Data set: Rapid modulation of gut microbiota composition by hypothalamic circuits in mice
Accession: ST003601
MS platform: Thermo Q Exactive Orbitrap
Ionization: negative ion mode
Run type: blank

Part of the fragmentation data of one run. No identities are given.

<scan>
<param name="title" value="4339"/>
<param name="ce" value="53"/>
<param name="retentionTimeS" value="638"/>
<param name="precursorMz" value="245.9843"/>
<m_z>61.9884</m_z>
<intensity>100</intensity>
</scan>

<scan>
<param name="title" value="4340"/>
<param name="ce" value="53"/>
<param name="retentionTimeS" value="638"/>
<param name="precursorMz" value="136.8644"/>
<m_z>50.9579 54.9702 91.9926 93.0355 127.9731 136.8642</m_z>
<intensity>4 5 10 13 6 100</intensity>
</scan>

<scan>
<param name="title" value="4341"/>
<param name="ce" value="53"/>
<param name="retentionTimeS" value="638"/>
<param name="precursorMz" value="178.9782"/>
<m_z>61.9435 84.9913 91.9932 144.8809</m_z>
<intensity>5 100 8 6</intensity>
</scan>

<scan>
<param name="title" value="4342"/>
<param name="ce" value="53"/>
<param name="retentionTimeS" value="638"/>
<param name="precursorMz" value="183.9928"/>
<m_z>58.9564 62.8893 68.9958 69.9992 112.9873 113.9902 137.9066</m_z>
<intensity>5 6 100 50 11 23 14</intensity>
</scan>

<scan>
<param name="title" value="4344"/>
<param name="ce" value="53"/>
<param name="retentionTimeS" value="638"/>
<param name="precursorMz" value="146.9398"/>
<m_z>61.9883</m_z>
<intensity>100</intensity>
</scan>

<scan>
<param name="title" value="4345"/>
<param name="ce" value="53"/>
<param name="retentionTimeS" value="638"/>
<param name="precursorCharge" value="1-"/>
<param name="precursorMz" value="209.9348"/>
<m_z>91.0802 91.9894 111.0186 113.8959</m_z>
<intensity>63 100 69 66</intensity>
</scan>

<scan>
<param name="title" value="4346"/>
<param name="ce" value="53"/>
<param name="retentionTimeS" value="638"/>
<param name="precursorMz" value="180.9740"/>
<m_z>52.0482 68.0344 82.1035 83.0256 86.0197 91.9930 92.9214 104.9375 112.9632</m_z>
<intensity>26 24 24 100 25 31 30 26 28</intensity>
</scan>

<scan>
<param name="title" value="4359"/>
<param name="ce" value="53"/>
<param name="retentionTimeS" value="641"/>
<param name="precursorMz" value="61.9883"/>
<m_z>61.9883</m_z>
<intensity>100</intensity>
</scan>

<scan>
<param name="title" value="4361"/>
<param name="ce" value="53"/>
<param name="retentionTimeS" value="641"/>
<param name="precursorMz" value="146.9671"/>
<m_z>61.9884</m_z>
<intensity>100</intensity>
</scan>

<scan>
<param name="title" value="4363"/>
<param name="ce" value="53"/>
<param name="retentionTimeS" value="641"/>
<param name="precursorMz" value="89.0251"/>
<m_z>52.2030 71.7905 77.5114 89.0251</m_z>
<intensity>6 5 5 100</intensity>
</scan>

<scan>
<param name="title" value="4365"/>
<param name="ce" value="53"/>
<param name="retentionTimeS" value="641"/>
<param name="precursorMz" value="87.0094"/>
<m_z>50.1118 81.9321 87.0094</m_z>
<intensity>59 85 100</intensity>
</scan>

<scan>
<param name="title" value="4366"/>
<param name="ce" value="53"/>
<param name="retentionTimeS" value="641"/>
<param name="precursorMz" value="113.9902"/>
<m_z>68.9958 69.9992</m_z>
<intensity>100 83</intensity>
</scan>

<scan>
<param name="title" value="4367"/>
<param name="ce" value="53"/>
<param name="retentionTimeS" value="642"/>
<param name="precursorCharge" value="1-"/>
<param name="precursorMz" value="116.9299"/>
<m_z>57.9760 73.0299 75.9432 99.9269 116.9299</m_z>
<intensity>5 11 4 100 46</intensity>
</scan>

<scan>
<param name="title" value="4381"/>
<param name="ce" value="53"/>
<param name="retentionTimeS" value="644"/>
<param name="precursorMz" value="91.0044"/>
<m_z>54.5593 56.6752 56.6778 56.6986 57.4091 62.5462 77.8537 79.4948</m_z>
<intensity>94 83 85 93 85 96 79 100</intensity>
</scan>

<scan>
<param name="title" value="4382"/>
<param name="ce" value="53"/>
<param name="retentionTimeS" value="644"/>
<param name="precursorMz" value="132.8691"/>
<m_z>68.9959 74.1001 112.9866 132.8692</m_z>
<intensity>17 2 2 100</intensity>
</scan>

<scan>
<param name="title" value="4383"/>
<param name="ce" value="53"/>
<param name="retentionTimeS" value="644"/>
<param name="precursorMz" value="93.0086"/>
<m_z>63.9994 64.0067 65.0146 93.0105</m_z>
<intensity>31 36 77 100</intensity>
</scan>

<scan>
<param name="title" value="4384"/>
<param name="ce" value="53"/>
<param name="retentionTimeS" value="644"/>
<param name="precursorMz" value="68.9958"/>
<m_z>53.8048 63.3995 67.1456</m_z>
<intensity>95 99 100</intensity>
</scan>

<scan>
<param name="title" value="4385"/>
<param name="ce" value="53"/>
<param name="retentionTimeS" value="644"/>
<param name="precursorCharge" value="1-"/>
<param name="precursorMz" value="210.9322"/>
<m_z>68.9958 76.9706 112.9872 116.8994 135.1716 154.9491 156.8284 175.8522</m_z>
<intensity>100 6 15 6 8 15 8 6</intensity>
</scan>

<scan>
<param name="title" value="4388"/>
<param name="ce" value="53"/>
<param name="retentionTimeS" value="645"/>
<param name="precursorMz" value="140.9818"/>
<m_z>68.9958 76.0617 76.9705 91.9896 123.8338</m_z>
<intensity>100 4 4 7 5</intensity>
</scan>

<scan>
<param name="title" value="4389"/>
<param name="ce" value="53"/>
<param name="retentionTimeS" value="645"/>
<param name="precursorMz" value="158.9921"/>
<m_z>55.0227 68.9959 70.7700 75.6608 76.3934 77.1931 109.0671</m_z>
<intensity>6 100 7 6 7 8 6</intensity>
</scan>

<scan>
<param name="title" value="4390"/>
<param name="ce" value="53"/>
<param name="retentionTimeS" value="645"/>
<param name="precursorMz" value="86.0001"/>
<m_z>58.7940 67.3046 86.0003</m_z>
<intensity>9 9 100</intensity>
</scan>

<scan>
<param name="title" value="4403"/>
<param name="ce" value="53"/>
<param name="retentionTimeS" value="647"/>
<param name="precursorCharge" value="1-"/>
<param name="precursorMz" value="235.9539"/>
<m_z>61.9883</m_z>
<intensity>100</intensity>
</scan>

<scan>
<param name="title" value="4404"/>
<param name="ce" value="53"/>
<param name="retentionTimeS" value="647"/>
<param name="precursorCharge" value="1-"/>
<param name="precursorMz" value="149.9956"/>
<m_z>53.0270 76.5607 79.7745 81.6103 86.7248 106.0737 149.9950</m_z>
<intensity>38 50 38 45 45 45 100</intensity>
</scan>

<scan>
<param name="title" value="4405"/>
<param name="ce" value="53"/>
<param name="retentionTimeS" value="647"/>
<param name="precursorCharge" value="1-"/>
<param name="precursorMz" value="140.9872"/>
<m_z>52.1136 64.3852 68.9958 80.2466 81.0539 91.9910 103.6500 132.4462</m_z>
<intensity>5 6 100 5 6 10 6 6</intensity>
</scan>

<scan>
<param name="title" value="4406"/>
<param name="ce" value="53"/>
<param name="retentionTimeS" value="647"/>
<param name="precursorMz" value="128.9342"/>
<m_z>67.9406 76.0066 84.9439 91.9889 91.9939</m_z>
<intensity>14 12 100 22 23</intensity>
</scan>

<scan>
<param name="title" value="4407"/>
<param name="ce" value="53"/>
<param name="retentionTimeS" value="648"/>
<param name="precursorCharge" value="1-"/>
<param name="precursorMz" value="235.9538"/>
<m_z>61.9883 62.9854</m_z>
<intensity>100 4</intensity>
</scan>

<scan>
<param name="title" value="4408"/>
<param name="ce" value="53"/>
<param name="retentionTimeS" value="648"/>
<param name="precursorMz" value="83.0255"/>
<m_z>52.1118 55.6894 62.4802 67.1627 72.5433 73.8841 74.4975 75.4233 83.0257</m_z>
<intensity>6 6 6 7 7 7 7 8 100</intensity>
</scan>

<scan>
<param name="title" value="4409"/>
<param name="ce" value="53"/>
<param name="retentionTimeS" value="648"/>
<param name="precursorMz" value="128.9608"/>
<m_z>54.1413 61.3284 71.2006 74.3732 84.9438 100.0886</m_z>
<intensity>11 12 12 10 100 11</intensity>
</scan>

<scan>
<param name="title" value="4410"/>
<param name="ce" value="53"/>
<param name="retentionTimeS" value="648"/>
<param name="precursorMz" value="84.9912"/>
<m_z>59.4952 78.9642 84.9912</m_z>
<intensity>11 11 100</intensity>
</scan>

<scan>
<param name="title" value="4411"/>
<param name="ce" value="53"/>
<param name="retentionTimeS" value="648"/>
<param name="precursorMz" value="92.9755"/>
<m_z>64.0068 65.0145 75.1102</m_z>
<intensity>72 100 66</intensity>
</scan>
